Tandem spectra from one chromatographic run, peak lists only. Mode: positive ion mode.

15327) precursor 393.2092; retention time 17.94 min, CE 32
{"mzs": [149.0587,184.0746,219.1571,266.9817,302.7770,320.8091,393.2071], "intensities": [2,2,1,2,1,2,100]}

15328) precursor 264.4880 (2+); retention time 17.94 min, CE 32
{"mzs": [74.9378,96.9382,146.9747,210.8815,220.4443,227.4516,227.9522,229.4495,234.4595,234.9597,236.4565,236.9551,243.4649,289.9201], "intensities": [9,9,17,9,22,100,31,12,48,16,39,13,18,15]}

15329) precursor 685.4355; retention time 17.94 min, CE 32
{"mzs": [86.0958,124.9995,184.0731,264.2668,304.0415,402.6522,685.4335], "intensities": [3,2,27,2,2,2,100]}

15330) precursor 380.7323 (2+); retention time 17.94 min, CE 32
{"mzs": [57.0704,86.0962,86.4281,100.1124,172.8569,184.0734,371.2424,371.7424,378.8743,523.5381], "intensities": [14,22,12,100,11,80,13,24,11,11]}

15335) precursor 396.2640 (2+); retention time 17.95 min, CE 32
{"mzs": [86.0965,124.9995,184.0733,259.0008,264.2663,293.1507,294.1577,300.1598,311.2081,370.7440,371.2454,371.7446,380.7493,496.2456], "intensities": [15,7,100,10,7,21,15,8,10,20,30,45,13,7]}

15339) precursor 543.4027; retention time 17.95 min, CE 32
{"mzs": [60.3748,70.2136,76.3018,129.6678,543.3991], "intensities": [3,2,2,2,100]}

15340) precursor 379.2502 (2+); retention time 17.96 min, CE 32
{"mzs": [86.0965,110.2919,184.0750,256.0029,333.1802,341.4033,347.1686,350.4102,350.9185,359.4135,363.2734,369.7462,370.2511,370.7509], "intensities": [40,30,45,54,42,49,70,100,52,49,43,52,99,45]}

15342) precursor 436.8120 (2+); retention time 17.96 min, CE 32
{"mzs": [69.0691,86.0967,184.0737,259.0008,264.2707,293.1489,300.1549,302.7929,314.3251,408.1211,408.8733,427.3075,427.8047,428.3150], "intensities": [7,18,100,13,8,14,10,10,9,8,7,17,25,9]}

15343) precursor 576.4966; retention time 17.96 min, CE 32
{"mzs": [57.0703,64.0510,67.0543,81.0698,84.1099,88.9527,95.0855,109.1016,116.9662,576.4987], "intensities": [2,4,2,2,2,1,2,2,1,100]}

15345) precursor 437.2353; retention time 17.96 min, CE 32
{"mzs": [86.0964,100.9345,104.1064,184.0738,203.8801,218.8626,258.9995,264.2671,294.1496,302.7898,340.8049,427.8095,428.3076,437.2340], "intensities": [5,2,2,20,3,2,3,3,2,2,2,6,4,100]}

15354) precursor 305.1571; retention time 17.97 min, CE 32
{"mzs": [51.9404,67.9351,201.8653,202.8734,203.8797,216.8899,218.8680,219.8749,220.8840,221.8847,234.8987,242.9045,290.9629,305.1580], "intensities": [7,13,15,35,12,7,40,16,57,5,10,7,15,100]}

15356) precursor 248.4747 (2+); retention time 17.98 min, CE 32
{"mzs": [96.9377,99.0448,146.9731,147.9908,159.0643,188.0215,189.0056,193.9977,220.4458,227.4500,227.9521,233.1560,234.0305,236.4588], "intensities": [27,23,32,44,86,79,39,24,39,100,38,42,54,52]}

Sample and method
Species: Homo sapiens
Mass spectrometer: Thermo Q Exactive HF-X Orbitrap
Sample: clinical group: normal semen quality; material: seminal plasma; birth outcome: Live birth; chromatography: Reversed phase; Acquity UPLC HSS T3 C18 (100 x 2.1mm, 1.8um); seminal quality: NSQ
Data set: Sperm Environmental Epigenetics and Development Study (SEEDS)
